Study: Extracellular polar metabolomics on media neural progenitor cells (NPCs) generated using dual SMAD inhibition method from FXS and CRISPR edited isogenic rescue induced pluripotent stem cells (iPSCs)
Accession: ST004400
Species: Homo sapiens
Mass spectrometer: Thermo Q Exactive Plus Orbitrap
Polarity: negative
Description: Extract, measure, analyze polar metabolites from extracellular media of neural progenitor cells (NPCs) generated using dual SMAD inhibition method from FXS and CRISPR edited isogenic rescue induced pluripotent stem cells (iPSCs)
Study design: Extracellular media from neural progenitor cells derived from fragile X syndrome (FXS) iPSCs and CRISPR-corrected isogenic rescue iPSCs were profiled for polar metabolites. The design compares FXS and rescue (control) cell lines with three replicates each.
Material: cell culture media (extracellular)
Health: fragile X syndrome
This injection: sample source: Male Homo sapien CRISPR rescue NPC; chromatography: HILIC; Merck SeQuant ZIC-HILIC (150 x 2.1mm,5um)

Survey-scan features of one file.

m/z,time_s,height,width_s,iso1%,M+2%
173.957,307,7.9e5,24,-,-
251.071,309,1.8e6,11,10,1
270.976,309,1.5e6,10,-,-
288.986,309,9.1e5,11,-,-
106.040,310,2.1e7,9,6,3
107.035,310,1.4e7,6,4,-
90.026,310,8.9e6,11,-,-
132.056,310,5.9e6,9,9,-
145.051,310,4.3e6,6,7,-
83.024,310,3.0e6,9,-,-
121.051,310,2.8e6,6,-,-
118.040,310,2.6e6,6,-,-
91.029,310,2.4e6,9,-,-
157.051,310,2.4e6,6,-,-
120.056,310,2.3e6,6,-,-
171.067,310,2.2e6,6,8,-
130.040,310,2.2e6,6,-,-
133.051,310,2.2e6,6,-,-
134.035,310,2.1e6,6,-,-
148.051,310,1.9e6,7,-,-
91.027,310,1.9e6,16,-,-
92.024,310,1.7e6,9,-,-
159.067,310,1.7e6,6,-,-
163.062,310,1.6e6,9,-,-
122.035,310,1.6e6,6,-,-
136.050,310,1.6e6,9,-,-
90.008,310,1.4e6,6,-,-
105.045,310,1.4e6,9,-,-
186.078,310,1.4e6,6,-,-
150.066,310,1.2e6,9,-,-
147.067,310,1.2e6,6,-,-
175.062,310,1.1e6,9,-,-
172.062,310,1.1e6,6,-,-
198.078,310,1.0e6,6,-,-
82.040,310,9.9e5,9,-,-
144.056,310,9.5e5,6,-,-
189.077,310,8.7e5,6,-,-
160.051,310,8.5e5,6,-,-
124.050,310,8.5e5,9,-,-
149.046,310,8.4e5,6,-,-
162.066,310,8.4e5,9,-,-
108.019,310,8.2e5,9,-,-
177.077,310,7.9e5,6,-,-
146.071,310,7.6e5,7,-,-
80.964,310,7.4e5,33,-,-
173.046,310,7.3e5,6,-,-
187.041,311,1.0e7,13,7,-
221.012,311,2.5e6,10,7,2
186.045,311,2.4e6,13,-,-
87.007,311,1.6e6,21,-,-
89.023,313,2.7e8,9,-,-
76.969,313,5.0e6,21,-,-
134.046,314,5.5e6,30,-,-
146.965,317,9.9e5,9,-,-
89.020,317,9.8e5,6,-,-
89.023,320,1.4e8,7,-,-
130.086,320,2.8e7,34,7,-
75.007,320,9.0e5,7,-,-
411.057,321,1.5e6,6,16,9
209.948,321,1.1e6,6,-,-
107.035,323,3.9e6,10,-,-
89.023,324,7.5e7,6,-,-
106.040,324,8.6e6,7,-,-
95.979,324,9.8e5,37,-,-
131.035,324,8.1e5,8,-,-
122.975,326,1.6e6,7,-,-
133.051,326,7.6e5,7,-,-
259.073,326,1.1e6,32,-,-
106.040,330,6.7e6,10,-,-
89.023,331,2.3e7,6,-,-
79.955,331,3.7e6,8,-,-
237.124,333,1.4e6,4,-,-
237.052,333,1.2e6,9,-,-
94.979,334,1.8e7,25,-,-
76.969,334,5.1e6,10,-,-
237.091,335,1.1e9,17,8,4
238.089,335,5.7e6,17,-,-
475.190,336,1.7e8,14,18,7
473.175,336,8.7e5,6,-,-
79.955,337,6.8e6,10,-,-
95.979,337,9.2e5,18,-,-
128.034,338,3.9e7,18,5,-
478.189,338,2.4e6,13,-,-
713.291,338,1.3e6,13,40,-
237.075,339,2.7e6,17,-,-
237.081,340,7.0e6,18,-,-
237.056,340,1.8e6,11,-,-
237.123,340,1.3e6,13,-,-
237.064,340,9.9e5,7,-,-
235.075,340,2.1e6,3,-,-
236.977,340,1.4e6,16,-,-
134.046,341,4.7e6,13,-,-
497.173,341,2.4e6,21,-,-
237.104,342,4.9e6,3,-,-
107.035,342,4.5e6,7,-,-
148.043,342,2.0e6,6,-,-
131.034,342,1.4e6,14,-,-
79.955,344,4.0e6,6,-,-
89.023,347,1.8e7,10,-,-
148.043,348,2.7e6,6,-,-
94.979,350,2.2e7,10,-,-
203.082,350,2.8e6,16,14,-
134.046,351,5.2e6,16,-,-
107.035,351,4.5e6,7,-,-
132.056,351,2.2e6,7,-,-
90.008,351,8.2e5,7,-,-
94.979,357,2.2e7,6,-,-
154.946,357,1.3e6,6,-,-
411.057,358,6.0e6,16,16,11
146.045,358,1.1e6,13,-,-
124.990,358,1.1e6,13,-,-
94.979,359,2.4e7,9,-,-
107.035,359,4.9e6,7,-,-
82.028,361,1.0e6,17,-,-
489.034,361,2.3e6,17,21,14
76.969,362,7.0e6,10,-,-
122.975,362,3.1e6,14,3,-
91.029,364,1.3e6,17,-,-
131.035,364,1.2e6,10,-,-
148.051,364,1.0e6,16,-,-
134.035,364,9.2e5,17,-,-
163.062,364,8.6e5,17,-,-
133.051,364,8.4e5,10,-,-
122.035,364,8.3e5,16,-,-
136.050,364,7.5e5,17,-,-
159.067,364,7.4e5,17,-,-
106.040,365,9.7e6,17,5,-
145.051,365,2.5e6,16,-,-
109.039,365,2.2e6,17,-,-
83.024,365,2.1e6,16,-,-
92.024,365,9.8e5,16,-,-
130.040,365,9.4e5,24,-,-
157.051,365,9.4e5,16,10,-
120.056,365,9.3e5,24,-,-
118.040,365,9.0e5,19,-,-
76.969,367,7.1e6,9,-,-
75.007,367,8.6e5,27,-,-
94.979,368,2.6e7,9,-,-
154.946,368,4.4e6,9,-,-
96.976,368,9.4e5,27,-,-
107.035,369,5.8e6,11,4,-
134.046,369,5.2e6,7,-,-
161.045,369,3.3e6,92,-,-
131.034,369,1.0e6,16,-,-
166.053,371,1.4e6,93,-,-
217.071,374,8.3e5,17,12,-
94.979,375,2.6e7,17,-,-
154.946,375,5.1e6,7,-,-
116.070,375,8.2e5,6,-,-
89.023,379,9.5e6,11,-,-
76.969,379,6.8e6,10,-,-
134.046,379,5.7e6,4,-,-
125.023,379,1.2e6,74,-,-
191.019,379,1.2e6,16,9,-
96.976,379,9.3e5,23,-,-
113.023,379,7.7e5,69,-,-
80.964,379,7.5e5,31,-,-
129.018,381,1.7e6,14,6,-
161.045,382,3.6e6,43,-,-
75.007,382,8.0e5,40,-,-
107.035,384,4.7e6,7,-,-
83.024,384,1.7e6,9,-,-
116.070,388,2.7e7,14,6,-
76.969,388,7.0e6,4,-,-
290.037,388,7.4e5,16,-,-
107.035,390,3.4e6,6,-,-
106.980,390,7.8e5,14,-,-
89.023,391,8.4e6,26,-,-
76.969,394,6.7e6,7,-,-
125.023,394,1.2e6,16,-,-
152.001,394,8.0e5,50,-,-
122.975,395,3.6e6,44,-,-
106.040,397,7.1e6,19,-,-
107.035,397,4.6e6,11,-,-
94.979,402,2.6e7,13,-,-
125.023,402,1.1e6,6,-,-
114.055,404,2.0e7,14,5,-
134.046,404,5.4e6,9,-,-
76.969,405,7.5e6,9,-,-
96.976,405,1.1e6,31,-,-
237.124,405,1.0e6,77,-,-
180.066,407,3.0e7,14,10,1
354.032,407,5.7e6,13,14,6
154.946,407,4.5e6,9,-,-
192.087,407,2.3e6,31,7,-
383.123,407,1.9e6,13,19,3
93.033,407,7.3e5,10,-,-
107.035,408,3.7e6,6,-,-
106.980,409,8.0e5,11,-,-
170.996,411,7.9e5,77,-,-
95.979,414,1.5e6,100,-,-
125.023,414,1.1e6,10,-,-
106.040,415,4.2e6,6,-,-
107.035,415,2.6e6,6,-,-
94.979,418,2.8e7,11,-,-
76.969,418,7.9e6,13,-,-
154.946,418,6.5e6,10,-,-
135.029,418,2.5e6,6,-,-
80.964,418,7.4e5,10,-,-
120.065,418,7.2e5,56,-,-
